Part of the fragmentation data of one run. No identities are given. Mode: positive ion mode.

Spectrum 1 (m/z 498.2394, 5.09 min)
| m/z | rel. int. |
|---|---|
| 95.086 | 6 |
| 104.107 | 14 |
| 105.111 | 8 |
| 121.102 | 7 |
| 171.118 | 7 |
| 184.073 | 6 |
| 187.148 | 10 |
| 203.144 | 7 |
| 298.999 | 6 |
| 316.244 | 7 |
| 498.236 | 100 |

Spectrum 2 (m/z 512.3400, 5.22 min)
| m/z | rel. int. |
|---|---|
| 50.070 | 2 |
| 224.877 | 3 |
| 252.744 | 4 |
| 303.980 | 3 |
| 413.236 | 6 |
| 431.247 | 15 |
| 448.312 | 6 |
| 449.259 | 15 |
| 465.257 | 4 |
| 467.267 | 14 |
| 471.309 | 22 |
| 477.201 | 4 |
| 512.339 | 100 |

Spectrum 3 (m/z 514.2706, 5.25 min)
| m/z | rel. int. |
|---|---|
| 253.095 | 5 |
| 335.209 | 15 |
| 380.230 | 4 |
| 406.246 | 4 |
| 431.247 | 4 |
| 450.272 | 100 |
| 451.275 | 11 |
| 467.267 | 5 |
| 514.270 | 62 |

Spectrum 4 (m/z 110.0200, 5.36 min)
| m/z | rel. int. |
|---|---|
| 67.055 | 16 |
| 77.999 | 15 |
| 81.070 | 5 |
| 87.004 | 100 |
| 88.004 | 7 |
| 96.009 | 8 |
| 97.010 | 4 |

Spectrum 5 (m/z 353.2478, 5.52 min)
| m/z | rel. int. |
|---|---|
| 95.085 | 7 |
| 119.086 | 12 |
| 145.101 | 11 |
| 147.117 | 10 |
| 183.117 | 7 |
| 197.132 | 10 |
| 199.148 | 15 |
| 211.148 | 17 |
| 225.163 | 7 |
| 229.159 | 9 |
| 243.138 | 8 |
| 307.241 | 13 |
| 335.237 | 39 |
| 353.250 | 100 |

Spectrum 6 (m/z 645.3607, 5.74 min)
| m/z | rel. int. |
|---|---|
| 146.058 | 17 |
| 148.074 | 18 |
| 202.084 | 100 |
| 230.115 | 22 |
| 281.161 | 5 |
| 313.152 | 89 |
| 314.158 | 5 |
| 325.152 | 57 |
| 326.156 | 5 |
| 343.199 | 28 |
| 605.177 | 5 |

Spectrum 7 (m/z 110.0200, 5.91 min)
| m/z | rel. int. |
|---|---|
| 67.055 | 6 |
| 77.999 | 16 |
| 87.004 | 100 |
| 88.004 | 6 |
| 96.009 | 9 |

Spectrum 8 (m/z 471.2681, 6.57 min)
| m/z | rel. int. |
|---|---|
| 67.054 | 6 |
| 69.070 | 7 |
| 95.086 | 9 |
| 98.984 | 13 |
| 120.081 | 6 |
| 149.096 | 11 |
| 155.011 | 10 |
| 173.023 | 7 |
| 471.270 | 100 |

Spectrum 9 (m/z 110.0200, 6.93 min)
| m/z | rel. int. |
|---|---|
| 77.999 | 15 |
| 87.004 | 100 |
| 88.004 | 5 |
| 96.009 | 9 |

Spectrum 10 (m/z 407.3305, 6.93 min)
| m/z | rel. int. |
|---|---|
| 81.070 | 17 |
| 95.086 | 37 |
| 105.070 | 17 |
| 109.101 | 25 |
| 121.101 | 24 |
| 145.101 | 23 |
| 147.117 | 18 |
| 149.132 | 18 |
| 159.117 | 20 |
| 173.133 | 23 |
| 175.148 | 22 |
| 189.164 | 21 |
| 201.164 | 18 |
| 407.328 | 100 |

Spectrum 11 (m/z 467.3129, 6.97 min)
| m/z | rel. int. |
|---|---|
| 191.212 | 1 |
| 259.053 | 1 |
| 317.243 | 6 |
| 467.312 | 100 |

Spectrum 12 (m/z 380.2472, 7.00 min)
| m/z | rel. int. |
|---|---|
| 246.192 | 5 |
| 321.211 | 48 |
| 338.185 | 5 |
| 339.221 | 100 |
| 340.226 | 6 |
| 357.232 | 57 |
| 363.046 | 4 |
| 380.246 | 5 |

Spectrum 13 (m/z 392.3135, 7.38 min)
| m/z | rel. int. |
|---|---|
| 59.928 | 6 |
| 71.086 | 6 |
| 89.060 | 13 |
| 97.101 | 7 |
| 123.044 | 12 |
| 315.239 | 7 |
| 392.315 | 100 |

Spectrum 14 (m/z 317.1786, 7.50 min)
| m/z | rel. int. |
|---|---|
| 56.965 | 5 |
| 313.074 | 5 |
| 317.178 | 100 |

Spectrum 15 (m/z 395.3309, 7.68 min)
| m/z | rel. int. |
|---|---|
| 95.086 | 42 |
| 107.086 | 39 |
| 109.101 | 44 |
| 119.086 | 33 |
| 133.101 | 34 |
| 147.117 | 32 |
| 149.133 | 28 |
| 163.148 | 57 |
| 175.148 | 44 |
| 177.164 | 44 |
| 187.148 | 100 |
| 201.164 | 31 |
| 203.179 | 42 |
| 395.327 | 74 |

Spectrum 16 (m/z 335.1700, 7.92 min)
| m/z | rel. int. |
|---|---|
| 55.935 | 2 |
| 72.937 | 7 |
| 90.948 | 2 |
| 95.085 | 2 |
| 178.978 | 2 |
| 237.056 | 2 |
| 243.067 | 2 |
| 255.067 | 2 |
| 261.058 | 1 |
| 283.114 | 5 |
| 329.120 | 2 |
| 331.135 | 11 |
| 333.151 | 33 |
| 335.166 | 100 |

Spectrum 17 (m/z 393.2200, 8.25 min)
| m/z | rel. int. |
|---|---|
| 307.135 | 16 |
| 309.150 | 29 |
| 311.165 | 17 |
| 327.162 | 12 |
| 329.177 | 100 |
| 330.180 | 4 |
| 347.189 | 30 |

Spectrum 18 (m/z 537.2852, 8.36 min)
| m/z | rel. int. |
|---|---|
| 83.983 | 2 |
| 118.928 | 2 |
| 207.105 | 2 |
| 217.049 | 2 |
| 281.294 | 19 |
| 282.279 | 49 |
| 299.305 | 10 |
| 378.991 | 3 |
| 437.270 | 3 |
| 449.230 | 2 |
| 465.297 | 2 |
| 509.291 | 4 |
| 537.285 | 100 |

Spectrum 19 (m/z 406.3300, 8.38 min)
| m/z | rel. int. |
|---|---|
| 201.163 | 13 |
| 360.323 | 98 |
| 361.326 | 8 |
| 406.329 | 100 |

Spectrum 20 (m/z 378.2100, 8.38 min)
| m/z | rel. int. |
|---|---|
| 72.938 | 6 |
| 333.151 | 11 |
| 335.166 | 47 |
| 337.181 | 100 |
| 353.176 | 5 |
| 355.193 | 69 |
| 356.197 | 5 |

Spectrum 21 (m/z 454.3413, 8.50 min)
| m/z | rel. int. |
|---|---|
| 50.965 | 1 |
| 55.966 | 1 |
| 172.050 | 19 |
| 213.088 | 2 |
| 305.281 | 9 |
| 343.862 | 2 |
| 388.902 | 2 |
| 454.341 | 100 |

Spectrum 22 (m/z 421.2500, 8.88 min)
| m/z | rel. int. |
|---|---|
| 335.167 | 17 |
| 337.181 | 34 |
| 339.198 | 29 |
| 355.194 | 14 |
| 357.209 | 100 |
| 358.213 | 10 |
| 375.219 | 30 |

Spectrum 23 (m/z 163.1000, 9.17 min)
| m/z | rel. int. |
|---|---|
| 71.930 | 6 |
| 72.937 | 29 |
| 90.948 | 14 |
| 113.964 | 100 |
| 131.974 | 41 |
| 163.098 | 27 |

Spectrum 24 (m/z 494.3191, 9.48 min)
| m/z | rel. int. |
|---|---|
| 57.071 | 17 |
| 91.087 | 4 |
| 208.000 | 5 |
| 253.042 | 65 |
| 309.103 | 47 |
| 365.167 | 100 |
| 366.173 | 8 |
| 421.231 | 26 |

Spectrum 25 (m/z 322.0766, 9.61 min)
| m/z | rel. int. |
|---|---|
| 281.051 | 12 |
| 283.030 | 21 |
| 299.061 | 100 |
| 299.092 | 5 |
| 300.062 | 15 |

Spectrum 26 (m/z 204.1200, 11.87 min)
| m/z | rel. int. |
|---|---|
| 72.937 | 7 |
| 112.967 | 14 |
| 113.964 | 100 |
| 130.977 | 6 |
| 131.974 | 35 |
| 154.990 | 7 |
| 163.097 | 5 |

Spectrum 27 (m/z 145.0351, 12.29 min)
| m/z | rel. int. |
|---|---|
| 62.929 | 5 |
| 84.960 | 21 |
| 97.008 | 7 |
| 102.970 | 4 |
| 121.966 | 23 |
| 122.019 | 100 |

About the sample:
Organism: Mus musculus
Acquired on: Q Exactive
Sleep: ad libitum
Method: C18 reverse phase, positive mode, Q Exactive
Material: stool
Time: surgery
Latitude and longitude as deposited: 42.06 N, 87.67 W
Treatment: MV
Extract: methanol-water (1:1)
Strain: C57BL/6N
Study: ONR Primary - Stool
